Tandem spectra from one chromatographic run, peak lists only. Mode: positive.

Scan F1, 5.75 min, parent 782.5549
mz;Int.
146.9857;4
184.0736;100
185.0778;12
577.5184;10
583.0018;2
599.5013;12
600.5052;3
601.5097;3
723.4909;12
724.4952;8
778.5443;3
779.5080;3
780.5531;10
782.5632;55

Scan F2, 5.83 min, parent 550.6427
mz;Int.
133.0865;68
189.0617;86
193.0829;64
210.0829;61
210.9937;95
275.9261;52
295.2709;75
298.3512;66
311.8372;82
316.2847;75
318.7734;57
327.1153;100
343.8360;57
349.3222;59
372.7114;64
432.6751;55
525.3109;55
543.3224;50

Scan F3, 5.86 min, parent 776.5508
mz;Int.
97.1024;3
115.0756;3
146.9826;3
147.1166;4
184.0747;100
185.0767;3
385.2785;12
390.1891;3
390.2729;2
577.5220;5
596.3468;2
599.4925;2
633.5335;3
636.5383;3
637.5385;3
723.4880;3
774.5474;5
774.5837;4

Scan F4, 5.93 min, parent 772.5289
mz;Int.
123.0867;13
133.1017;14
167.9816;17
178.9805;14
184.0495;12
184.0755;100
191.1803;13
195.0034;12
341.3091;14
385.1583;13
631.5164;13
635.5418;27
657.4695;18
730.4855;16
769.5221;17
770.6169;17
770.6851;14
772.5317;68

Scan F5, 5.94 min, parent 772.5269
mz;Int.
120.9648;10
164.0038;12
184.0746;100
260.9163;9
286.7859;10
385.2730;22
403.0210;9
463.2265;13
634.5175;9
635.5428;10
729.4741;19
730.4965;9
733.8390;11
769.5866;10
770.5079;17
770.5967;11
770.6796;10
772.5330;56

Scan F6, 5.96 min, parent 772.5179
mz;Int.
119.0907;12
133.9807;12
164.0076;33
178.9934;12
184.0768;100
197.9937;11
297.2570;11
386.2382;15
439.3102;11
442.8747;12
549.1913;12
631.5048;15
729.4785;14
768.4961;14
769.6016;19
770.5991;34
770.6797;16
772.5236;80

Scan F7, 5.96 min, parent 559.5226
mz;Int.
90.9779;6
162.9055;3
184.0712;3
203.0562;3
231.0640;3
238.1125;3
264.2726;4
272.0313;6
277.1228;3
314.2724;3
371.8154;3
405.9365;3
419.3511;3
500.3067;4
556.3143;4
557.1755;4
557.5046;4
559.5176;100

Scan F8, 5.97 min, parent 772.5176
mz;Int.
164.0067;12
184.0739;100
250.9872;9
309.3298;10
337.1723;11
381.2939;9
385.2733;10
386.2741;11
437.1944;8
444.7054;11
633.5342;9
729.4666;10
768.4827;8
769.4911;12
769.6113;9
770.6006;30
770.6833;10
772.5171;57

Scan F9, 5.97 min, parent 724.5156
mz;Int.
189.1617;15
216.1145;7
221.1372;8
226.9638;8
279.2704;13
323.1256;7
331.2867;10
361.2772;100
362.2758;12
364.2533;22
365.2621;16
409.8564;9
441.2395;7
493.0591;7
583.5032;20
584.5165;24
685.4421;15
721.5038;10

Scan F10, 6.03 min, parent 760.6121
mz;Int.
184.0740;100
185.0769;6

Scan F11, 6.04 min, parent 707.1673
mz;Int.
139.0324;4
196.9756;3
208.0318;4
223.0626;3
225.0590;4
249.0819;3
267.1047;4
355.0669;5
372.1031;8
373.0876;3
374.0941;4
430.0989;4
432.9470;4
541.6520;3
635.4207;4
644.0043;5
663.4337;4
707.1710;100

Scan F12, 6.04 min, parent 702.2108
mz;Int.
223.0638;61
225.0429;36
341.0199;40
355.0721;58
356.0726;59
357.0692;70
359.0179;34
371.1000;92
372.1134;64
373.0959;40
374.0979;40
429.0913;100
431.0900;37
445.1202;69
446.1197;64
559.5098;35
560.5091;38
561.5138;45

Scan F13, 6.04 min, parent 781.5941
mz;Int.
184.0744;100
185.0768;4
599.4996;5
600.5043;3
723.4899;6
724.4917;2

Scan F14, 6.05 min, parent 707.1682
mz;Int.
223.0701;3
225.0572;3
281.0518;3
289.0180;2
298.0829;4
299.0657;3
355.0715;1
359.0301;2
365.9252;2
371.0992;5
373.0947;5
375.1060;2
431.0912;3
447.1276;3
563.5258;2
638.6870;2
645.0166;2
707.1704;100

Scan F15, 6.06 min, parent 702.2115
mz;Int.
149.0454;20
223.0620;30
281.0508;26
297.0873;15
299.0634;35
341.0192;28
355.0714;34
356.0688;31
357.0768;15
359.0251;25
371.1022;100
372.1057;21
373.0948;21
429.0872;17
430.0950;22
445.1168;48
446.1196;34
559.5221;19

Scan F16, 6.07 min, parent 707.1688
mz;Int.
89.0637;4
90.9794;4
158.9633;3
186.1193;5
215.0145;4
254.8471;4
266.9917;4
287.0104;7
356.0882;3
445.1133;6
447.1133;5
451.2778;3
513.3732;4
566.6220;3
588.5658;3
667.4782;4
705.1493;4
707.1708;100

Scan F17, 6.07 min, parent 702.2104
mz;Int.
75.0475;35
167.0566;43
223.0629;40
299.0616;56
341.0122;23
355.0720;100
356.0660;23
357.0670;25
358.0704;23
359.0368;31
371.0992;76
373.0956;47
429.0869;91
445.1184;41
446.1142;43
447.1200;42
559.5155;65
560.5161;73

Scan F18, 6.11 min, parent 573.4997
mz;Int.
80.9495;7
86.1004;6
90.9791;6
117.9592;6
122.9813;7
135.0002;6
217.1620;6
293.8734;5
334.8610;5
402.7278;5
406.2668;8
408.2435;5
472.2083;5
501.2443;6
553.3997;7
570.5690;6
571.4448;7
573.4977;100

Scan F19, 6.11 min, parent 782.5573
mz;Int.
184.0746;100
185.0775;7
723.4971;4
724.4938;3
780.5573;20
782.5668;19

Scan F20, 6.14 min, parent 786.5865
mz;Int.
146.9832;4
184.0746;100
185.0769;7
599.5121;2
724.4926;2
782.5688;10
783.5645;10
784.5826;4

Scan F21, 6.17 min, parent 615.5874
mz;Int.
208.9665;11
212.9133;8
217.1027;8
230.9249;9
267.9393;8
286.1539;12
301.9096;8
303.9140;8
337.9718;8
342.7945;8
356.2014;10
548.9037;10
553.9791;8
559.5127;41
560.5284;13
576.9691;9
612.3573;10
615.5886;100

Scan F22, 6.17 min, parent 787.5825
mz;Int.
124.9999;3
184.0745;100
185.0776;7
651.5331;2
783.5714;7
784.5801;5

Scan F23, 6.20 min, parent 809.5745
mz;Int.
146.9839;13
184.0743;100
185.0772;11
190.9701;3
290.9888;3
465.2466;7
522.3066;3
524.3218;3
603.5314;3
604.5328;3
625.5167;12
626.5093;3
749.5045;10
750.5134;7
751.5174;4
806.5676;33
807.5734;18
809.5776;20

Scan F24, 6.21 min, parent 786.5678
mz;Int.
125.0003;3
146.9826;2
184.0744;100
185.0792;3
186.0795;3
782.5568;9
783.5619;9
784.5999;4

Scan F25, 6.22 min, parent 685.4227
mz;Int.
186.1270;13
196.8636;9
250.8597;10
308.9432;10
347.3273;11
356.8313;12
364.8195;11
407.3192;9
445.1234;10
457.0818;12
516.1616;11
583.4020;13
619.0007;11
650.9849;15
665.4719;12
683.5620;15
683.6275;16
685.4329;100

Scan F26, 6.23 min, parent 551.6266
mz;Int.
149.1346;6
165.1316;10
216.0963;8
247.2080;10
265.1386;8
281.2995;7
295.2538;8
298.3418;9
305.0858;7
311.0586;9
318.7963;8
355.3256;9
365.0769;7
384.6885;8
484.8236;9
535.5194;14
541.0656;10
551.6340;100

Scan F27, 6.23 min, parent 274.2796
mz;Int.
107.9671;100
174.9894;22

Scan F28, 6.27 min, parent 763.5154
mz;Int.
184.0739;100
185.0769;9
760.5847;38
761.5848;23

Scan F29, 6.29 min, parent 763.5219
mz;Int.
101.0732;5
184.0737;100
185.0775;8
760.5843;39
761.5131;2
761.5835;19

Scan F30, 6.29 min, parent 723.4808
mz;Int.
206.9064;3
316.0303;3
361.2760;4
362.2804;4
495.2707;5
551.3263;7
552.3374;6
585.5248;7
586.5283;4
607.3962;7
608.3926;9
608.4407;3
663.3261;3
663.4568;15
665.4662;3
685.4374;100
686.4390;31
687.4437;7

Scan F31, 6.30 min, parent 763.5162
mz;Int.
101.0730;9
184.0740;100
185.0772;9
760.4915;2
760.5870;51
761.5899;37

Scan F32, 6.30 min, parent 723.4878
mz;Int.
495.2635;4
551.3350;4
585.5135;2
607.3926;8
608.4081;4
663.4534;17
664.4518;5
685.3473;2
685.4372;100
686.4367;32
687.4460;5

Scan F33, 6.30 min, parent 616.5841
mz;Int.
82.9448;16
227.9249;14
292.9233;13
309.9557;14
329.1728;14
334.0166;17
391.9737;19
413.9736;15
434.7838;15
455.9766;19
495.9951;13
512.9216;15
540.0122;24
540.7103;13
555.2997;14
558.0203;17
560.5163;27
616.5853;100

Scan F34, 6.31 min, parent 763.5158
mz;Int.
101.0726;10
184.0745;100
185.0747;4
760.5851;49
761.5867;30

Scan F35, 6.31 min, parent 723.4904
mz;Int.
439.2088;3
495.2317;2
495.2669;3
496.2769;4
551.3248;9
552.3345;4
585.5367;3
607.3897;11
663.4552;20
664.4575;4
685.4348;100
686.4398;33
687.4381;10
703.4493;3
721.6002;2

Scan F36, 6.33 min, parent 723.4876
mz;Int.
495.2643;4
496.2731;3
551.3244;4
607.3926;8
608.3925;4
663.4527;13
664.4556;6
685.4363;100
686.4385;38
687.4365;4
703.4512;2

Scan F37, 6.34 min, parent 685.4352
mz;Int.
665.4548;1
685.4362;100

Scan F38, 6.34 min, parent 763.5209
mz;Int.
101.0724;18
166.0655;2
184.0747;100
185.0771;5
760.5850;39
761.5894;23

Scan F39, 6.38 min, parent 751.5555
mz;Int.
184.0747;29
283.2167;13
359.2587;100
360.2565;14
361.2658;16
362.2827;10
387.2934;16
390.2821;12
392.2974;32
393.3183;12
484.2762;17
609.5233;11
610.5267;10
611.5416;29
710.3796;12
734.4263;11
748.5286;14
749.5449;13

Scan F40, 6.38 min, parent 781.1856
mz;Int.
124.0863;4
140.0613;2
146.9816;7
166.0418;2
184.0746;100
355.0695;6
361.2717;3
371.1060;3
430.1123;3
504.0963;2
599.4964;6
600.4976;4
663.4498;4
723.4973;12
724.4958;8
778.5272;2
778.5758;2
781.1859;23

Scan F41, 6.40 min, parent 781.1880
mz;Int.
124.0865;6
146.9813;9
184.0740;94
186.0791;4
207.0295;4
223.0648;8
298.0883;5
299.0650;4
371.1011;15
372.1009;5
373.0947;5
374.1020;7
447.1194;7
577.5155;4
686.5491;4
723.4883;11
724.4883;5
781.1870;100

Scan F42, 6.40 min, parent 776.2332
mz;Int.
167.0580;12
184.0739;76
223.0646;27
281.0521;18
283.0497;14
297.0796;18
299.0631;25
355.0731;100
356.0714;22
360.0273;17
371.1020;47
372.1062;36
416.0307;15
430.0911;23
445.1176;19
446.1048;14
772.5298;25
773.5188;21

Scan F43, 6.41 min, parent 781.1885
mz;Int.
146.9825;3
184.0741;100
225.0448;4
297.0857;5
299.0575;7
355.0716;5
356.0772;7
357.0712;5
359.0314;4
371.1057;10
372.0999;10
430.0839;4
445.1194;4
446.1321;5
599.5014;7
723.5005;10
724.4944;6
781.1857;90

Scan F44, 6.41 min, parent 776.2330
mz;Int.
149.0461;19
223.0649;24
225.0607;19
281.0542;21
285.0131;24
299.0651;25
355.0698;100
356.0712;36
357.0710;21
359.0269;20
371.1015;91
372.1028;59
429.0891;46
445.1168;61
446.1273;25
503.1096;29
729.4816;23
772.5259;34

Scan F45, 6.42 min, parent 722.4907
mz;Int.
287.9702;2
383.1300;3
439.2082;4
495.2641;10
496.2733;4
551.3277;10
585.5385;2
607.3966;14
608.4036;4
663.4512;22
664.4526;11
665.4517;3
666.4943;3
685.4330;100
686.4388;28

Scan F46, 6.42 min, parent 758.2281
mz;Int.
184.0751;100
185.0740;4
186.0815;3
281.0557;2
429.0930;3
503.1117;2
756.5746;2

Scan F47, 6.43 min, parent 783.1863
mz;Int.
124.0877;5
146.9845;3
184.0737;100
185.0788;5
599.5023;4
607.3890;2
723.4863;4
780.5524;11
781.1886;43
781.5591;6
783.1877;24

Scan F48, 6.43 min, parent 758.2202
mz;Int.
101.0722;2
125.0018;3
184.0738;100
185.0752;6
239.0970;2
355.0737;2
429.0907;2
496.3363;2
504.1032;2
505.1236;2
756.5596;4
758.2213;5

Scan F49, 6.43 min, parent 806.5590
mz;Int.
125.0001;8
146.9828;17
184.0735;100
185.0746;6
221.2298;6
258.1581;6
273.0532;6
345.2000;6
603.5386;10
605.5516;7
625.5074;23
626.5122;7
686.4436;8
689.7697;7
749.5078;18
750.5016;11
802.5402;8
806.5667;39

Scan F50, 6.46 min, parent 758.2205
mz;Int.
124.9995;3
184.0750;100
185.0787;7
221.0865;2
281.0523;3
299.0583;6
300.0601;3
341.0120;3
342.0156;2
355.0681;3
360.0284;2
415.0341;2
429.0982;6
431.0863;2
505.1093;3
506.0945;3
756.5600;3
758.2172;6

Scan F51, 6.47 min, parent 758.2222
mz;Int.
101.0739;2
184.0745;100
185.0752;6
207.0332;3
299.0698;4
341.0203;3
360.0248;3
417.0406;2
429.0960;2
503.0995;3
505.1198;2
756.5588;2
758.2213;12

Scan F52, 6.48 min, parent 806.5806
mz;Int.
146.9858;10
184.0739;100
185.0773;9
206.8898;5
369.2255;3
496.2287;3
602.9664;3
604.5588;5
614.8591;3
625.5193;16
626.5259;6
638.5718;3
638.6087;3
746.4664;3
749.5188;5
750.5067;4
802.5219;4
804.5408;5

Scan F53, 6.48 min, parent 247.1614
mz;Int.
80.9511;9
109.1066;6
124.0409;5
124.0870;100
125.0904;7
148.0867;16
165.1130;11
183.9796;4
213.8786;4
214.8790;6

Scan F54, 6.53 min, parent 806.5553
mz;Int.
87.0490;4
90.9766;4
182.9450;6
184.0734;100
266.7805;4
321.0295;4
333.2749;4
376.9931;5
603.5359;4
621.4935;4
625.5206;12
626.5247;5
666.4611;4
749.5045;15
802.5504;4
803.5374;4
804.5475;5
805.0189;5

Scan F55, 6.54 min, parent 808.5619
mz;Int.
125.0028;6
146.9839;5
184.0741;100
185.0801;9
264.2698;6
283.8318;3
448.1144;3
452.7235;3
453.3432;4
500.9733;3
603.5618;3
624.5210;3
625.5288;16
626.5493;3
742.5240;3
749.4980;8
750.5241;10
806.5715;28

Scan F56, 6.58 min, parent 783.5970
mz;Int.
146.9836;2
184.0750;100
185.0845;2
247.1517;2
271.8939;2
599.4969;5
723.4797;5
724.4991;2
780.5461;3
781.1997;3
781.5442;3

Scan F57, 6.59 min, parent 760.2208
mz;Int.
184.0746;100
185.0779;9
225.0460;3
239.0980;8
281.0509;11
299.0629;13
326.9692;3
355.0714;6
359.0303;5
415.0355;5
429.0841;11
430.0929;4
503.1107;9
504.1021;5
505.1031;8
756.5436;5
758.2184;8
760.2281;6

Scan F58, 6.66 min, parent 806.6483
mz;Int.
146.9827;11
184.0742;100
185.0732;4
264.2733;9
390.8906;4
404.9921;4
486.9710;4
603.5457;6
621.4975;6
621.8109;4
625.5181;12
626.5291;6
744.4617;4
749.5044;14
750.5135;5
803.5464;7
804.5480;13
806.6429;8

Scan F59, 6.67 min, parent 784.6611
mz;Int.
104.1105;2
146.9841;3
184.0742;100
185.0765;9
264.2691;7
467.2693;2
504.3555;2
525.3864;2
578.5191;3
604.5963;7
701.9941;2
723.4984;4
724.5033;3
724.5585;2
766.6569;10
767.6779;4
782.3933;2
782.5677;41

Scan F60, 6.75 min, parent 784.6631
mz;Int.
184.0733;100
185.0825;5
264.2693;26
265.2711;4
282.2817;4
395.9705;4
432.8989;4
577.5034;5
588.5949;4
599.5110;4
604.5951;11
605.6089;6
606.6127;4
723.4919;7
766.6544;6
767.6615;6
768.6948;4
782.5770;31

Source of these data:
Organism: Homo sapiens
Instrument: maXis
Study: DrugMetabolism
Repository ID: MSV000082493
